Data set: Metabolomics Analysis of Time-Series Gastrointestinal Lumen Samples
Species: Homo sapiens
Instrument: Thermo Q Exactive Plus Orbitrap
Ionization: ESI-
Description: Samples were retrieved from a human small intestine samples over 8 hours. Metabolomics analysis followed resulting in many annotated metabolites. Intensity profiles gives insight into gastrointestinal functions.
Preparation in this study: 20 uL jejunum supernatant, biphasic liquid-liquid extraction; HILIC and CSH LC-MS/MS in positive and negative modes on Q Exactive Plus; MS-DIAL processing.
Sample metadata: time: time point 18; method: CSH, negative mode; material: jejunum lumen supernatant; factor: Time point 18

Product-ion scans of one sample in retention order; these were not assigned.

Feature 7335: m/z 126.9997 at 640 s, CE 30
'122.4049' '100';
'94.7910' '98';
'101.3132' '94';
'96.7314' '92'

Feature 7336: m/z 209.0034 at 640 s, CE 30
'126.9997' '100';
'141.0156' '16';
'76.9685' '5';
'166.9823' '4';
'191.0557' '3';
'201.1571' '3';
'84.9891' '2';
'156.0578' '2'

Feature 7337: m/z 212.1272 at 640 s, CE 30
'148.1116' '100';
'146.0959' '49';
'140.9999' '34';
'92.0491' '29';
'156.0110' '24';
'136.0423' '23';
'134.0265' '6'

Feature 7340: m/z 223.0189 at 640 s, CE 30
'141.0154' '100';
'141.0498' '5';
'99.0046' '4'

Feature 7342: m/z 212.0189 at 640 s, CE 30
'148.1116' '100';
'146.0959' '48';
'140.9999' '35';
'92.0489' '33';
'136.0423' '24';
'156.0107' '22';
'134.0265' '5'

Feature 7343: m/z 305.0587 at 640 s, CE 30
'141.0154' '100';
'141.0505' '3';
'99.0048' '3'

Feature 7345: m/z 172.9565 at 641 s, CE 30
'154.9459' '100';
'172.9565' '20'

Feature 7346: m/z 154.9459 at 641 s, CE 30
'154.9459' '100';
'72.9916' '20';
'73.0279' '5';
'113.0593' '2';
'94.9789' '1';
'76.9789' '1'

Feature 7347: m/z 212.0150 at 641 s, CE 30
'148.1116' '100';
'146.0959' '47';
'141.0000' '33';
'92.0489' '30';
'136.0422' '24';
'156.0110' '23';
'134.0267' '6'

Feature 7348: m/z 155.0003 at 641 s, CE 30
'72.9916' '100';
'73.0279' '10';
'122.0551' '4';
'127.9880' '4'

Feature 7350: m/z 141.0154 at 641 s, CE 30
'79.3902' '100';
'120.0325' '97'

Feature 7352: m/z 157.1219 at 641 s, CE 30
'157.1220' '100';
'113.9247' '91';
'75.0072' '33';
'98.9376' '25';
'113.0957' '10';
'89.0229' '8';
'93.0523' '4';
'114.9329' '2';
'96.9745' '2'

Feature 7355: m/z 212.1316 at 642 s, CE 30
'148.1116' '100';
'146.0960' '45';
'140.9999' '32';
'92.0490' '30';
'136.0422' '24';
'156.0109' '18';
'134.0263' '5'

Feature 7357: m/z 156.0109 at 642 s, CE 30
'156.0110' '100';
'92.0490' '47';
'79.9795' '4';
'78.9720' '1';
'88.0021' '1'

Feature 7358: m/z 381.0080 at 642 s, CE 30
'217.0019' '100';
'174.9909' '16';
'217.0388' '11';
'203.0175' '2';
'277.7874' '2';
'86.8627' '2'

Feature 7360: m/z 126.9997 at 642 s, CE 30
'86.1052' '100'

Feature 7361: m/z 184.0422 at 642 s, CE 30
'184.0421' '100';
'166.0315' '10';
'76.9683' '6';
'182.0258' '4';
'94.9790' '4';
'166.0847' '1';
'164.0149' '1';
'129.8553' '1'

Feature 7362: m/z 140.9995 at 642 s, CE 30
'114.4016' '100';
'102.1180' '91'

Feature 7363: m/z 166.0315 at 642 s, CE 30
'166.0313' '100';
'134.0391' '86';
'164.0168' '85';
'76.9688' '81'

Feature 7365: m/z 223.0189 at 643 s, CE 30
'141.0153' '100';
'99.0047' '4';
'141.0500' '4'

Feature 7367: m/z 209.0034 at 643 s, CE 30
'126.9997' '100';
'141.0155' '22';
'166.9824' '4';
'127.0359' '4';
'76.9688' '3';
'191.0553' '3';
'84.9891' '3';
'153.0322' '2'

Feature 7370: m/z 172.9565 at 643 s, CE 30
'154.9458' '100';
'172.9565' '20';
'76.9685' '2'

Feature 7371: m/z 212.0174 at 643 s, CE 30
'148.1116' '100';
'146.0960' '48';
'141.0000' '36';
'92.0490' '31';
'136.0421' '27';
'156.0110' '23';
'199.9505' '5'

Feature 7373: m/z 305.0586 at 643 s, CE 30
'141.0154' '100';
'141.0520' '4';
'99.0047' '3'

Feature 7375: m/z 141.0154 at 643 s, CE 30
'118.1179' '100';
'96.0058' '91';
'128.9589' '90';
'126.9907' '90';
'84.9213' '89';
'134.0808' '88';
'95.9607' '86';
'125.8842' '81';
'73.0373' '81';
'71.0072' '81';
'103.0902' '79';
'100.0922' '78';
'71.0803' '75';
'83.9478' '68';
'109.9550' '65'

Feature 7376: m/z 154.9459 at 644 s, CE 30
'154.9458' '100';
'72.9915' '24';
'73.0278' '2';
'136.1400' '1';
'126.0076' '1'

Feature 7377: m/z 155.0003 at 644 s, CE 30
'72.9915' '100';
'73.0281' '10';
'126.0001' '6';
'87.0183' '5'

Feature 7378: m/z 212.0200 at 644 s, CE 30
'148.1116' '100';
'146.0959' '46';
'140.9999' '33';
'92.0489' '29';
'136.0421' '24';
'156.0108' '23';
'134.0264' '5'

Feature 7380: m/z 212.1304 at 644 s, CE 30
'148.1117' '100';
'146.0960' '52';
'141.0000' '37';
'92.0490' '36';
'136.0423' '24';
'156.0109' '24';
'197.2515' '6'

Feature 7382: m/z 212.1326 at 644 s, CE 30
'148.1116' '100';
'146.0960' '50';
'92.0490' '36';
'141.0000' '35';
'136.0423' '26';
'156.0110' '23';
'197.1348' '6';
'134.0265' '5'

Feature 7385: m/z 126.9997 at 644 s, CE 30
'118.6451' '100';
'103.7215' '100';
'82.3770' '94'

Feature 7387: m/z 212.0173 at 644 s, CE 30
'148.1116' '100';
'146.0959' '52';
'92.0490' '33';
'140.9999' '31';
'136.0420' '24';
'156.0108' '21';
'134.0266' '7'

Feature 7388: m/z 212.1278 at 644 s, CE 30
'148.1117' '100';
'146.0960' '51';
'141.0000' '33';
'92.0490' '33';
'136.0422' '26';
'156.0112' '25';
'134.0267' '7'

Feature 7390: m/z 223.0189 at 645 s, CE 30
'141.0153' '100';
'99.0049' '5';
'141.0511' '3'

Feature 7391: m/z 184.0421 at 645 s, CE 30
'184.0421' '100';
'166.0316' '12';
'76.9685' '5';
'94.9790' '4';
'182.0260' '3'

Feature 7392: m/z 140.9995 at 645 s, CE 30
'76.7788' '100';
'74.3072' '94';
'78.1822' '88';
'94.7153' '86';
'88.3667' '86';
'136.6218' '79'

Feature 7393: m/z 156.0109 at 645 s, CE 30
'156.0110' '100';
'92.0490' '49';
'79.9795' '4';
'78.9717' '2'

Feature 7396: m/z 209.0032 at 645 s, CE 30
'126.9997' '100';
'141.0155' '17';
'84.9892' '4';
'191.0555' '4';
'76.9687' '3';
'127.0366' '3';
'166.9833' '3'

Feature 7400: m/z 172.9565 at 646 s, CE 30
'154.9458' '100';
'172.9565' '20'

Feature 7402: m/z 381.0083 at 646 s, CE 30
'217.0017' '100';
'174.9907' '14';
'217.0390' '8';
'199.9591' '4'
